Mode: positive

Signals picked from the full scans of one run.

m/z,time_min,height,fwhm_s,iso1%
944.064,3.34,2.6e3,4,-
939.852,3.35,1.3e4,4,-
545.055,3.35,7.8e3,3,-
544.807,3.35,7.1e3,3,60
726.068,3.35,7.0e3,2,125
573.569,3.35,4.9e3,3,-
896.221,3.35,4.4e3,2,-
895.223,3.35,3.5e3,2,-
545.558,3.35,2.5e3,2,-
240.150,3.35,1.2e4,2,-
895.623,3.35,1.2e4,3,-
746.524,3.35,1.1e4,2,-
895.823,3.35,1.0e4,2,-
895.423,3.35,9.0e3,3,-
746.356,3.35,8.2e3,3,137
896.024,3.35,7.8e3,2,-
746.851,3.35,7.1e3,3,-
746.186,3.35,4.1e3,2,57
903.214,3.35,3.6e3,2,-
903.416,3.35,3.1e3,2,-
903.011,3.35,2.6e3,2,-
690.622,3.36,1.0e4,2,88
870.409,3.36,3.2e3,2,-
716.257,3.36,3.0e3,3,78
758.570,3.36,2.9e3,14,-
516.546,3.36,2.8e3,2,-
870.210,3.36,2.8e3,3,-
688.054,3.36,2.7e3,2,84
907.830,3.36,2.7e3,3,-
516.298,3.36,2.5e3,2,91
703.268,3.36,1.1e4,3,100
527.704,3.36,6.8e3,2,73
527.954,3.36,6.6e3,2,44
779.425,3.36,3.5e3,2,-
680.883,3.36,3.5e3,3,-
870.008,3.36,3.3e3,2,-
681.131,3.36,3.1e3,3,-
537.441,3.36,2.6e3,2,-
725.341,3.36,2.5e3,2,-
594.546,3.37,8.7e3,3,41
942.397,3.37,7.0e3,3,71
594.295,3.37,6.5e3,3,84
594.796,3.37,5.5e3,3,-
869.813,3.37,3.3e3,3,-
725.177,3.37,2.8e3,2,73
126.994,3.37,2.5e3,3,-
792.056,3.37,3.4e3,3,120
641.246,3.37,3.2e3,2,98
794.549,3.37,3.2e3,2,-
953.250,3.37,3.0e3,2,-
794.376,3.37,2.7e3,2,88
952.855,3.37,2.7e3,4,-
998.811,3.38,3.1e3,3,-
953.053,3.38,3.1e3,2,-
726.917,3.39,8.9e3,2,53
431.195,3.39,6.2e3,4,-
726.663,3.39,5.7e3,2,-
969.215,3.39,3.1e3,2,-
998.624,3.39,3.0e3,3,-
881.281,3.40,1.3e4,3,-
991.565,3.40,1.2e4,4,23
526.129,3.40,8.7e3,3,-
881.501,3.40,6.5e3,4,-
451.167,3.40,6.2e3,4,-
532.143,3.40,4.1e3,3,-
809.912,3.40,2.8e3,2,-
427.670,3.41,1.6e4,2,-
126.127,3.41,1.5e4,3,9
425.772,3.41,1.1e4,2,-
933.299,3.41,1.0e4,5,-
389.210,3.41,9.5e3,3,26
871.645,3.41,7.2e3,1,-
335.175,3.41,4.0e3,3,-
528.125,3.41,3.6e3,2,-
951.005,3.41,3.4e3,2,-
593.092,3.41,3.2e3,2,-
493.161,3.41,2.8e3,2,-
933.178,3.41,1.7e4,5,-
583.087,3.41,5.9e3,3,-
728.852,3.41,3.7e3,4,60
582.885,3.41,3.3e3,3,-
997.370,3.41,2.9e3,3,-
992.373,3.41,2.6e3,2,-
728.357,3.41,2.6e3,3,126
835.001,3.42,3.8e3,7,-
728.607,3.42,3.7e3,2,57
583.490,3.42,3.6e3,3,-
997.311,3.42,3.5e3,3,-
992.249,3.42,3.4e3,3,-
583.289,3.42,4.8e3,3,-
772.401,3.42,3.4e3,3,-
922.503,3.42,3.1e3,4,-
880.336,3.42,2.8e3,2,-
615.325,3.42,2.6e3,1,-
992.120,3.43,3.5e3,3,-
772.192,3.43,3.0e3,2,-
203.062,3.43,5.7e3,3,-
842.196,3.43,2.7e3,2,-
873.941,3.44,8.2e3,3,58
842.597,3.44,7.0e3,3,-
842.398,3.44,6.3e3,3,-
842.800,3.44,5.7e3,2,-
859.328,3.44,4.5e3,1,-
595.616,3.44,4.4e3,2,80
842.999,3.44,4.1e3,2,-
843.197,3.44,2.5e3,3,-
397.174,3.45,8.9e3,2,-
363.167,3.45,5.4e3,2,-
723.408,3.45,2.6e3,3,-
495.127,3.45,2.6e3,2,-
615.700,3.46,1.5e4,3,-
769.623,3.46,1.0e4,2,-
769.375,3.46,9.4e3,3,62
615.496,3.46,9.0e3,3,32
513.253,3.46,4.0e3,3,56
752.898,3.46,2.7e3,2,99
615.901,3.46,1.4e4,3,-
616.101,3.46,9.2e3,3,-
615.502,3.46,8.8e3,4,33
769.121,3.46,5.5e3,2,58
638.015,3.46,4.1e3,2,93
513.420,3.46,3.6e3,3,-
765.373,3.46,2.9e3,2,91
236.999,3.46,2.6e3,8,-
616.304,3.47,4.9e3,3,-
673.007,3.47,2.8e3,2,157
573.277,3.47,3.4e3,2,65
563.116,3.47,3.0e3,2,-
720.789,3.48,6.3e3,3,69
906.830,3.48,3.2e3,2,-
129.978,3.48,2.6e3,5,-
304.246,3.48,8.6e3,2,20
701.817,3.48,4.9e3,3,61
229.139,3.48,3.0e3,3,-
906.632,3.48,2.9e3,2,-
834.682,3.48,2.7e3,4,-
712.805,3.48,2.6e3,2,64
834.414,3.49,3.0e3,1,-
229.143,3.49,2.7e3,7,-
774.405,3.49,2.6e3,5,69
431.138,3.49,5.2e3,3,21
833.923,3.49,3.6e3,2,-
409.159,3.49,3.4e3,1,-
232.927,3.50,7.8e3,102,-
331.208,3.50,6.3e3,4,-
610.734,3.50,2.9e3,2,-
622.823,3.50,2.5e3,3,-
98.983,3.51,4.6e3,3,-
183.076,3.51,2.8e3,3,-
101.950,3.52,5.9e3,3,-
185.021,3.52,5.3e3,44,-
763.431,3.53,8.9e3,2,39
601.582,3.54,3.2e3,3,70
620.255,3.54,8.1e3,3,63
171.148,3.54,6.1e3,3,-
679.356,3.54,5.8e3,3,63
882.890,3.54,4.8e3,3,94
282.903,3.54,3.3e3,6,-
686.935,3.54,3.2e3,3,-
687.336,3.54,2.8e3,4,-
687.135,3.55,3.2e3,4,-
465.891,3.55,3.1e3,3,69
712.381,3.55,3.0e3,3,-
983.493,3.55,2.6e3,3,-
678.572,3.56,7.4e3,3,-
847.964,3.56,7.1e3,2,67
678.972,3.56,4.5e3,2,-
678.374,3.56,4.0e3,3,-
686.154,3.56,2.8e3,3,-
679.180,3.56,2.6e3,2,-
667.741,3.56,2.6e3,2,70
648.768,3.56,1.1e4,2,63
678.777,3.56,6.9e3,2,-
847.712,3.56,4.3e3,3,142
199.188,3.56,3.8e3,179,-
640.778,3.56,3.2e3,2,-
629.789,3.57,4.7e3,3,67
590.282,3.57,2.8e3,3,-
737.603,3.57,2.9e3,2,-
256.951,3.57,2.8e3,12,-
709.311,3.58,6.6e3,2,114
236.995,3.58,2.8e3,5,-
721.959,3.58,6.0e3,2,91
541.968,3.58,4.0e3,2,-
541.720,3.58,3.6e3,3,75
776.316,3.60,2.9e3,3,78
725.846,3.60,1.7e4,2,81
733.829,3.60,1.4e4,2,78
717.864,3.60,1.3e4,3,74
736.837,3.60,9.1e3,3,34
489.555,3.60,8.1e3,2,77
471.580,3.60,6.1e3,3,88
728.853,3.60,5.1e3,2,76
563.810,3.60,4.3e3,2,59
970.424,3.60,3.4e3,2,86
998.907,3.60,3.0e3,3,-
484.229,3.60,2.9e3,2,78
998.504,3.61,7.4e3,3,16
998.300,3.61,5.4e3,3,-
236.164,3.61,5.1e3,5,-
